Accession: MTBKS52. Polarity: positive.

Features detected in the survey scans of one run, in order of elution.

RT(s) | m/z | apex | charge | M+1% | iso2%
596 | 158.001 | 3.4e1 | - | - | -
596 | 154.996 | 1.8e1 | - | - | -
596 | 111.987 | 1.4e1 | - | - | -
597 | 113.969 | 5.3e1 | - | - | -
597 | 110.023 | 3.3e1 | - | - | -
597 | 130.011 | 2.0e1 | - | - | -
597 | 112.521 | 1.5e1 | - | - | -
597 | 115.969 | 2.0e1 | - | - | -
598 | 113.020 | 1.2e1 | - | - | -
598 | 102.035 | 1.0e1 | - | - | -
599 | 158.007 | 3.1e1 | - | - | -
600 | 159.960 | 1.0e1 | - | - | -
600 | 143.963 | 1.8e1 | - | - | -
600 | 182.962 | 1.2e1 | - | - | -
601 | 100.513 | 2.7e1 | - | - | -
601 | 139.992 | 2.6e1 | - | - | -
602 | 460.241 | 3.7e1 | - | - | -
602 | 446.231 | 2.6e1 | - | - | -
602 | 437.175 | 1.7e1 | - | - | -
602 | 140.993 | 1.5e1 | - | - | -
602 | 117.963 | 1.1e1 | - | - | -
603 | 446.223 | 2.7e1 | - | - | -
603 | 110.020 | 2.8e1 | - | - | -
604 | 186.958 | 3.6e1 | - | - | -
604 | 141.966 | 3.5e1 | - | - | -
604 | 184.985 | 2.0e1 | - | - | -
604 | 102.016 | 1.0e1 | - | - | -
605 | 415.192 | 3.7e1 | - | - | -
605 | 169.978 | 1.4e1 | - | - | -
605 | 130.015 | 2.2e1 | - | - | -
605 | 112.963 | 1.5e1 | - | - | -
606 | 318.289 | 5.4e1 | - | - | -
606 | 437.166 | 1.6e1 | - | - | -
606 | 293.210 | 1.8e1 | - | - | -
607 | 156.990 | 1.1e1 | - | - | -
608 | 293.191 | 1.0e1 | - | - | -
608 | 112.521 | 1.0e1 | - | - | -
609 | 128.955 | 4.2e1 | - | - | -
610 | 110.024 | 2.4e1 | - | - | -
610 | 130.013 | 2.3e1 | - | - | -
